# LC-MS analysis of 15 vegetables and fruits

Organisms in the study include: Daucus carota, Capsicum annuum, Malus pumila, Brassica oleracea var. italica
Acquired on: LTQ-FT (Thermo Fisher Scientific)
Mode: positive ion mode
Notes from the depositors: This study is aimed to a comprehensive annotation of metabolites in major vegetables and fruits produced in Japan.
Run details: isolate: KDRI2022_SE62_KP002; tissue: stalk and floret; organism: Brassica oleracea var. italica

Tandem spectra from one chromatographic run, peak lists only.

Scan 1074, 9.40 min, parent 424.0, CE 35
(418.7, 2)
(400.5, 17)
(399.8, 4)
(396.8, 2)
(395.8, 5)
(383.0, 100)
(379.9, 3)
(378.0, 9)
(327.9, 7)
(326.8, 4)
(311.0, 12)
(310.0, 21)
(308.8, 10)
(270.9, 2)

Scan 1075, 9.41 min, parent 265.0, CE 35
(242.7, 15)
(242.0, 2)
(224.9, 100)
(223.9, 7)

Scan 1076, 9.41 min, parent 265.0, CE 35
(243.7, 18)
(225.8, 100)

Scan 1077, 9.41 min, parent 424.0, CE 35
(407.8, 6)
(402.3, 17)
(397.8, 6)
(397.2, 6)
(385.0, 100)
(384.2, 8)
(379.9, 24)
(379.3, 4)
(330.8, 6)
(330.1, 6)
(313.0, 61)
(311.9, 21)
(311.1, 13)
(310.1, 6)

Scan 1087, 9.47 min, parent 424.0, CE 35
(400.6, 19)
(399.9, 4)
(395.8, 7)
(382.9, 100)
(379.8, 2)
(377.9, 27)
(376.9, 2)
(351.0, 2)
(328.9, 7)
(327.9, 8)
(327.3, 6)
(311.0, 14)
(310.0, 41)
(309.0, 20)

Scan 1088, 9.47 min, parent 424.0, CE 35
(408.1, 6)
(402.5, 11)
(401.8, 11)
(397.3, 8)
(384.9, 100)
(384.1, 13)
(380.9, 7)
(379.9, 29)
(330.7, 6)
(329.9, 8)
(312.9, 69)
(311.9, 28)
(310.9, 14)
(198.9, 5)

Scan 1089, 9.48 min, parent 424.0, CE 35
(401.1, 13)
(396.8, 21)
(396.2, 6)
(384.0, 62)
(382.9, 5)
(380.9, 9)
(378.9, 100)
(368.9, 5)
(328.9, 16)
(327.7, 6)
(312.0, 8)
(310.9, 78)
(310.2, 20)
(308.9, 20)

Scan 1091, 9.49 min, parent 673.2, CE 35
(654.8, 14)
(643.8, 7)
(641.3, 6)
(626.8, 24)
(616.1, 4)
(608.9, 10)
(559.9, 39)
(558.8, 100)
(557.9, 26)
(556.9, 35)
(543.8, 3)
(542.9, 9)
(527.8, 9)
(526.9, 22)

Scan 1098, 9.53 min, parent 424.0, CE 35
(405.5, 3)
(400.3, 26)
(395.6, 9)
(382.8, 100)
(379.9, 3)
(377.8, 35)
(368.0, 3)
(350.9, 5)
(328.8, 3)
(327.9, 10)
(326.7, 6)
(311.0, 18)
(310.0, 48)
(309.1, 17)

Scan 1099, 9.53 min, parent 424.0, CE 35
(401.3, 14)
(396.7, 29)
(384.0, 77)
(383.3, 9)
(381.0, 10)
(378.9, 100)
(351.1, 6)
(328.8, 18)
(326.9, 7)
(312.1, 13)
(311.0, 92)
(309.9, 19)
(308.9, 10)
(271.0, 5)

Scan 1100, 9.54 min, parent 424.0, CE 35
(408.0, 8)
(402.4, 25)
(397.7, 15)
(384.9, 99)
(384.2, 8)
(381.9, 8)
(381.1, 11)
(379.9, 51)
(330.6, 8)
(329.8, 10)
(312.9, 100)
(311.9, 39)
(310.9, 20)
(309.9, 11)

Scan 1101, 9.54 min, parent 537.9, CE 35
(512.8, 4)
(511.8, 45)
(495.9, 1)
(494.9, 8)
(493.9, 100)
(444.7, 3)
(443.7, 3)
(442.7, 2)
(441.5, 1)
(427.0, 14)
(426.0, 10)
(424.9, 5)

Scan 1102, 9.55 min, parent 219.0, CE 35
(218.8, 4)
(200.9, 100)
(191.0, 12)
(172.9, 16)

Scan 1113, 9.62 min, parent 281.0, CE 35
(280.9, 4)
(265.1, 100)
(262.9, 23)
(262.2, 3)
(256.9, 2)
(253.0, 5)
(251.1, 2)
(249.7, 3)
(248.9, 6)
(240.0, 12)
(239.3, 4)
(236.9, 15)
(236.1, 4)
(235.0, 5)

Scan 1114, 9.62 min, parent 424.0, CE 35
(401.6, 18)
(400.9, 12)
(396.6, 21)
(383.8, 78)
(381.0, 11)
(378.9, 88)
(352.8, 5)
(351.0, 5)
(329.9, 4)
(328.8, 25)
(312.1, 10)
(311.1, 100)
(309.9, 13)
(309.1, 15)

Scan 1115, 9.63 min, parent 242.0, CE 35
(225.9, 100)
(216.0, 1)
(202.9, 10)
(198.0, 5)
(184.9, 12)

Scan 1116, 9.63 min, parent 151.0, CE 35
(130.3, 2)
(127.9, 5)
(109.8, 100)

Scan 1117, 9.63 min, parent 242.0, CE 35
(227.6, 2)
(226.3, 3)
(225.5, 3)
(224.8, 100)
(214.9, 6)
(201.8, 12)
(200.9, 5)
(198.8, 44)
(197.0, 29)
(184.9, 2)
(184.0, 31)
(183.0, 7)
(172.0, 2)
(155.0, 3)

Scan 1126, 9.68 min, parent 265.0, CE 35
(241.7, 17)
(223.8, 100)

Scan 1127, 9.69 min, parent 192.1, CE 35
(185.9, 29)
(182.9, 18)
(180.2, 26)
(175.0, 14)
(173.9, 44)
(170.5, 32)
(163.9, 37)
(156.1, 47)
(150.9, 100)
(150.0, 36)
(148.1, 39)
(146.9, 37)
(137.4, 14)
(84.1, 17)

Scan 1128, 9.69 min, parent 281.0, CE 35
(280.7, 6)
(270.9, 3)
(265.1, 100)
(262.8, 45)
(257.9, 3)
(255.0, 5)
(253.0, 8)
(251.1, 3)
(249.0, 6)
(240.0, 9)
(239.2, 8)
(238.1, 3)
(236.9, 10)
(235.1, 7)

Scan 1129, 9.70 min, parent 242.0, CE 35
(225.9, 100)
(220.7, 2)
(202.9, 12)
(198.0, 4)
(184.9, 6)

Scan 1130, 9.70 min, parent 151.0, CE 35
(127.8, 4)
(109.8, 100)

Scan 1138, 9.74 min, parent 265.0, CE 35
(241.7, 16)
(223.8, 100)

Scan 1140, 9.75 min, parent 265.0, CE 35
(258.0, 1)
(243.7, 20)
(225.9, 100)
(225.0, 6)

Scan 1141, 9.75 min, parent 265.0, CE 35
(242.8, 17)
(241.8, 2)
(224.9, 100)
(224.1, 12)

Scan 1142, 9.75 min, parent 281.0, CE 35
(281.0, 2)
(272.6, 2)
(266.1, 5)
(265.1, 100)
(262.8, 30)
(254.7, 2)
(252.8, 12)
(251.0, 2)
(248.9, 6)
(240.0, 8)
(239.0, 5)
(236.9, 12)
(236.3, 4)
(235.1, 4)

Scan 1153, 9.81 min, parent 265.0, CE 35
(241.7, 17)
(223.9, 100)

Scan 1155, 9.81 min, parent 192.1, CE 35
(192.2, 10)
(183.6, 10)
(182.6, 22)
(179.9, 15)
(173.9, 39)
(169.1, 31)
(163.9, 26)
(156.0, 46)
(150.8, 100)
(149.8, 35)
(147.9, 38)
(146.9, 15)
(146.0, 14)
(84.0, 20)

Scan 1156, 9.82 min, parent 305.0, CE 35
(295.4, 1)
(287.2, 3)
(286.6, 2)
(281.8, 5)
(281.1, 3)
(276.8, 3)
(263.9, 100)
(261.1, 5)
(258.9, 4)
(233.2, 2)
(230.0, 3)
(225.0, 1)
(195.1, 1)
(129.1, 2)

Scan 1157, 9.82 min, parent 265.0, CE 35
(242.9, 17)
(242.2, 3)
(224.9, 100)
(224.1, 8)

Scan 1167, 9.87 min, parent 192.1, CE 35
(186.1, 10)
(183.2, 23)
(174.1, 35)
(171.6, 23)
(170.2, 9)
(165.0, 16)
(164.1, 35)
(163.5, 28)
(156.2, 30)
(150.9, 100)
(150.0, 32)
(147.9, 28)
(147.2, 12)
(83.9, 30)

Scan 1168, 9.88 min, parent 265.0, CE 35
(242.7, 19)
(224.9, 100)
(224.2, 9)

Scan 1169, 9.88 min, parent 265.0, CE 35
(258.7, 2)
(258.1, 2)
(243.7, 17)
(243.0, 1)
(225.8, 100)
(224.9, 6)
(222.8, 2)

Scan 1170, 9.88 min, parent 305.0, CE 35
(287.0, 2)
(281.6, 6)
(263.8, 100)
(259.0, 1)

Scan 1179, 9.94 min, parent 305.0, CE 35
(287.1, 2)
(281.7, 4)
(281.1, 1)
(263.8, 100)
(259.0, 2)

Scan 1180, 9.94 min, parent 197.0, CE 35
(188.1, 6)
(182.2, 6)
(179.0, 40)
(168.9, 9)
(155.9, 100)
(155.1, 12)
(152.8, 29)
(150.9, 45)
(140.9, 9)
(136.9, 8)
(122.9, 7)
(119.0, 7)
(104.9, 23)
(84.8, 8)

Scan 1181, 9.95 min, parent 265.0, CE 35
(258.7, 7)
(258.0, 8)
(249.2, 2)
(243.7, 19)
(225.8, 100)
(225.2, 10)
(222.7, 1)

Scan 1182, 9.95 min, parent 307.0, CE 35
(297.9, 2)
(289.0, 2)
(288.1, 1)
(283.7, 5)
(283.1, 2)
(265.8, 100)
(260.9, 2)
(248.2, 5)

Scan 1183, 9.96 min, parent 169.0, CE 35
(162.9, 1)
(160.1, 1)
(159.4, 2)
(157.4, 1)
(150.9, 4)
(148.5, 2)
(147.8, 1)
(145.8, 7)
(140.7, 3)
(127.9, 100)
(126.7, 2)
(125.0, 2)
(122.9, 1)
(108.9, 3)

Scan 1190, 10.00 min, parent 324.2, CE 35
(305.9, 1)
(268.1, 100)
(212.1, 3)

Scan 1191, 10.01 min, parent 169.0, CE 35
(162.9, 3)
(159.5, 7)
(151.9, 1)
(150.8, 6)
(147.8, 1)
(145.8, 7)
(141.0, 3)
(127.8, 100)
(124.9, 1)
(123.0, 2)
(109.0, 5)

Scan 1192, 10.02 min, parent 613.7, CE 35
(599.9, 70)
(596.0, 33)
(581.3, 49)
(569.8, 10)
(568.4, 28)
(567.8, 100)
(567.0, 68)
(511.5, 8)
(499.0, 25)
(473.7, 10)
(460.1, 52)
(455.9, 17)
(308.6, 29)

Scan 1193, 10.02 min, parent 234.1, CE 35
(217.1, 51)
(216.1, 95)
(204.0, 2)
(199.1, 6)
(198.1, 11)
(192.8, 5)
(187.9, 2)
(170.9, 9)
(163.1, 6)
(147.1, 4)
(146.0, 3)
(128.9, 100)
(101.0, 2)
(83.9, 15)

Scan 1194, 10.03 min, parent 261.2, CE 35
(252.8, 4)
(251.9, 9)
(244.1, 100)
(243.1, 54)
(226.0, 54)
(225.2, 12)
(219.8, 7)
(215.0, 3)
(209.1, 6)
(198.1, 5)
(147.0, 14)
(129.9, 3)
(128.9, 77)
(83.8, 14)

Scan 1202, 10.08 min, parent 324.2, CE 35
(282.9, 1)
(268.1, 100)
(212.1, 4)

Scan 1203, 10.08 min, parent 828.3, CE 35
(812.4, 5)
(799.9, 4)
(666.2, 40)
(648.2, 100)
(630.2, 10)
(612.3, 5)
(486.3, 63)
(468.2, 12)
(450.3, 7)
(432.2, 9)
(342.0, 13)
(324.1, 18)
(306.2, 12)
(288.2, 13)

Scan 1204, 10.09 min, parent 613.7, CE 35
(604.8, 34)
(602.5, 53)
(598.1, 100)
(593.2, 65)
(590.4, 43)
(589.5, 33)
(583.4, 26)
(580.3, 13)
(550.6, 55)
(526.1, 5)
(523.0, 10)
(454.9, 43)
(361.3, 14)
(281.9, 8)

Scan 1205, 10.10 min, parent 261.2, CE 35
(252.8, 4)
(252.0, 13)
(244.0, 100)
(243.1, 59)
(238.0, 3)
(226.0, 58)
(225.2, 12)
(220.0, 7)
(209.1, 7)
(198.1, 5)
(147.0, 19)
(130.0, 8)
(128.9, 96)
(83.9, 15)

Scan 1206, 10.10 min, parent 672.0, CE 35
(663.3, 61)
(654.4, 35)
(653.0, 100)
(609.1, 17)
(607.3, 12)
(587.6, 43)
(580.3, 26)
(572.9, 16)
(478.4, 26)
(449.3, 49)
(365.1, 23)
(334.8, 85)

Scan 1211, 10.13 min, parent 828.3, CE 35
(810.3, 7)
(666.2, 55)
(648.2, 100)
(630.3, 17)
(612.3, 5)
(594.3, 4)
(486.2, 89)
(468.2, 15)
(450.2, 8)
(432.2, 7)
(342.1, 17)
(324.1, 21)
(306.1, 10)
(288.2, 12)

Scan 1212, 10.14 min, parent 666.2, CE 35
(656.7, 1)
(648.3, 4)
(647.5, 1)
(504.1, 18)
(486.2, 100)
(468.3, 9)
(450.1, 5)
(342.1, 4)
(324.1, 44)
(306.2, 23)
(288.1, 10)
(203.9, 1)

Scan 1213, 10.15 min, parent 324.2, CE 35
(268.1, 100)
(212.0, 3)

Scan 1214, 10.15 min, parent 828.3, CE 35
(810.3, 8)
(667.2, 17)
(666.1, 42)
(649.2, 39)
(648.2, 100)
(630.0, 13)
(487.2, 27)
(486.1, 81)
(468.2, 19)
(432.1, 9)
(342.2, 11)
(324.1, 18)
(306.1, 9)
(288.1, 15)

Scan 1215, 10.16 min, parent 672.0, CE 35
(663.9, 40)
(655.1, 11)
(654.3, 81)
(648.4, 31)
(640.3, 71)
(625.3, 22)
(605.2, 100)
(598.5, 13)
(594.1, 18)
(588.7, 30)
(558.0, 31)
(509.4, 23)
(316.4, 13)
(203.9, 23)

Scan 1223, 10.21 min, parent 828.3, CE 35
(810.2, 5)
(666.1, 62)
(648.2, 100)
(630.3, 15)
(612.1, 6)
(504.3, 8)
(486.3, 77)
(468.3, 20)
(450.2, 7)
(432.3, 5)
(342.1, 16)
(324.1, 16)
(306.2, 15)
(288.1, 10)

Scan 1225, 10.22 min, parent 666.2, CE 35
(648.1, 2)
(592.8, 2)
(583.1, 1)
(520.6, 1)
(504.3, 13)
(486.2, 100)
(468.3, 5)
(450.3, 5)
(432.1, 2)
(402.3, 1)
(342.0, 5)
(324.1, 51)
(306.2, 16)
(288.1, 9)

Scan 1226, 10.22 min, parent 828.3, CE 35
(667.2, 19)
(666.1, 52)
(649.3, 40)
(648.2, 100)
(630.3, 16)
(504.1, 11)
(487.3, 22)
(486.2, 70)
(468.2, 21)
(450.1, 6)
(342.0, 13)
(324.1, 19)
(306.2, 9)
(288.1, 11)

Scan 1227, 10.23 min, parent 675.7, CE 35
(657.3, 36)
(656.5, 10)
(631.3, 20)
(622.4, 28)
(619.8, 10)
(609.4, 13)
(603.4, 15)
(602.4, 100)
(561.3, 14)
(543.3, 22)
(529.4, 83)
(507.7, 17)
(475.4, 12)
(283.2, 27)

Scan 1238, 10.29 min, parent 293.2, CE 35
(284.1, 3)
(275.1, 16)
(257.1, 1)
(247.0, 2)
(231.1, 2)
(146.9, 100)
(130.0, 6)

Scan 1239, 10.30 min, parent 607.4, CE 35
(589.6, 3)
(588.9, 6)
(564.8, 5)
(559.1, 3)
(535.0, 5)
(533.6, 13)
(520.1, 2)
(515.2, 5)
(486.4, 2)
(475.9, 2)
(463.1, 2)
(461.0, 100)
(426.2, 2)
(315.3, 27)

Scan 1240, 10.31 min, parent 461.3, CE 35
(443.3, 3)
(315.3, 100)

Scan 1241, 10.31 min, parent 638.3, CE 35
(626.8, 1)
(620.3, 1)
(492.1, 100)
(474.3, 2)
(346.1, 3)

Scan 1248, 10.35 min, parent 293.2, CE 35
(275.1, 9)
(246.9, 1)
(231.2, 2)
(147.0, 100)
(130.0, 6)

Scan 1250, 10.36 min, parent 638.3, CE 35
(492.2, 100)
(474.3, 2)
(473.6, 1)
(346.0, 4)

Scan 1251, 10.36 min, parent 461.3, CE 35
(443.1, 3)
(315.2, 100)

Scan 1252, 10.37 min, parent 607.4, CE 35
(593.2, 6)
(589.0, 8)
(561.7, 7)
(547.7, 5)
(543.2, 4)
(534.4, 11)
(527.4, 4)
(516.2, 23)
(498.6, 6)
(475.3, 5)
(462.6, 4)
(461.0, 100)
(315.3, 16)
(245.5, 5)

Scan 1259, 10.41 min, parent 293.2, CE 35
(275.1, 7)
(247.1, 1)
(231.0, 2)
(147.0, 100)
(130.0, 6)

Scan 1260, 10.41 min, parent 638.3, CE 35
(492.1, 100)
(474.2, 2)
(346.0, 5)

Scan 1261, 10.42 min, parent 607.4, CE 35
(598.2, 12)
(596.6, 27)
(589.4, 25)
(588.4, 9)
(547.5, 6)
(542.2, 9)
(541.1, 15)
(534.3, 29)
(493.0, 7)
(461.1, 100)
(460.4, 65)
(404.3, 18)
(315.3, 21)
(276.2, 14)

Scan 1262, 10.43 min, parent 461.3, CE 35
(443.2, 3)
(315.2, 100)

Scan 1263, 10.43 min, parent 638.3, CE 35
(621.1, 2)
(619.2, 1)
(593.0, 1)
(566.0, 2)
(493.2, 100)
(492.1, 35)
(475.0, 4)
(474.1, 1)
(471.3, 2)
(346.9, 5)

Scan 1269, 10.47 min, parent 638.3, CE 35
(592.9, 3)
(493.2, 100)
(492.1, 43)
(475.2, 2)
(457.1, 1)
(347.1, 5)
(328.2, 2)

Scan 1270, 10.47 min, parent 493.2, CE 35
(475.3, 9)
(474.4, 4)
(457.1, 1)
(356.0, 1)
(348.3, 5)
(347.1, 100)
(346.0, 12)
(331.2, 5)
(329.2, 4)
(328.0, 1)
(303.1, 9)
(302.2, 2)
(285.2, 3)
(284.0, 1)

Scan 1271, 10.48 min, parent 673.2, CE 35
(637.0, 5)
(559.1, 4)
(540.6, 5)
(527.1, 100)
(525.9, 51)
(510.2, 48)
(509.5, 23)
(508.7, 22)
(464.6, 6)
(381.0, 5)
(364.0, 53)
(362.8, 22)
(256.8, 8)
(229.1, 7)

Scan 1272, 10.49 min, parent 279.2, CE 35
(261.1, 75)
(251.1, 5)
(249.0, 4)
(243.2, 60)
(236.9, 4)
(225.1, 63)
(217.2, 11)
(166.9, 17)
(148.9, 7)
(147.0, 29)
(133.0, 100)
(127.9, 22)
(116.0, 6)
(114.9, 6)

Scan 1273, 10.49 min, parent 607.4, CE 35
(563.0, 1)
(525.6, 1)
(523.3, 1)
(509.5, 2)
(508.3, 1)
(463.9, 1)
(463.2, 100)
(446.2, 1)
(445.4, 1)

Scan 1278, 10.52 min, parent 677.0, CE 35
(659.4, 6)
(658.1, 12)
(592.9, 22)
(590.9, 18)
(575.2, 7)
(569.4, 8)
(531.2, 27)
(530.0, 100)
(515.2, 5)
(514.3, 4)
(491.1, 4)
(441.2, 7)
(363.3, 5)
(361.9, 5)

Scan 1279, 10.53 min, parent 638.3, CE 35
(592.7, 1)
(576.8, 1)
(555.2, 10)
(541.4, 1)
(507.4, 1)
(493.2, 100)
(492.2, 33)
(487.3, 1)
(475.4, 2)
(474.8, 3)
(361.3, 2)
(347.2, 6)
(345.8, 2)

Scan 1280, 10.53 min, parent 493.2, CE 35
(475.1, 10)
(432.2, 4)
(427.4, 3)
(409.0, 18)
(407.0, 9)
(373.3, 4)
(348.1, 11)
(347.1, 100)
(346.2, 8)
(331.1, 3)
(329.1, 7)
(303.2, 5)
(302.1, 4)
(285.2, 4)

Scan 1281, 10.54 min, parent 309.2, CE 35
(291.1, 100)
(273.1, 27)
(255.1, 2)
(246.9, 1)
(225.0, 20)
(147.1, 4)
(129.9, 1)
(127.9, 1)

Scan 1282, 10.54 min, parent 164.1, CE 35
(101.8, 100)

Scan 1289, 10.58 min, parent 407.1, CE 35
(223.0, 100)

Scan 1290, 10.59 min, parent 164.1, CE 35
(101.8, 100)

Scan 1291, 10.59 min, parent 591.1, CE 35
(507.1, 3)
(444.8, 2)
(407.0, 100)
(223.1, 26)

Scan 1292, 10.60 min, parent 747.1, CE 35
(700.9, 7)
(662.9, 100)
(661.8, 28)
(660.8, 21)
(601.0, 24)
(600.0, 71)
(579.0, 28)
(577.1, 22)
(574.4, 7)
(563.1, 35)
(562.1, 46)
(561.1, 17)
(493.0, 13)
(393.1, 9)

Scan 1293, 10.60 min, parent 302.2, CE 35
(285.1, 30)
(284.2, 100)
(256.0, 6)
(254.0, 5)
(238.2, 10)
(233.9, 8)
(227.1, 4)
(218.0, 15)
(216.0, 13)
(206.1, 5)
(201.1, 44)
(157.0, 5)
(156.0, 73)
(147.0, 18)

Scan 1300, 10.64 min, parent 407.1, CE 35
(223.0, 100)

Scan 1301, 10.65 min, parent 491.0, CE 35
(407.6, 1)
(407.0, 100)
(306.8, 3)
(222.9, 4)

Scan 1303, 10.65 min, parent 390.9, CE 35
(306.8, 56)
(222.9, 100)
(206.9, 57)

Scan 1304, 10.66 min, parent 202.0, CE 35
(185.1, 3)
(184.1, 11)
(174.0, 3)
(161.0, 1)
(159.9, 2)
(157.9, 11)
(155.9, 2)
(140.0, 100)
(132.1, 1)
(130.0, 2)
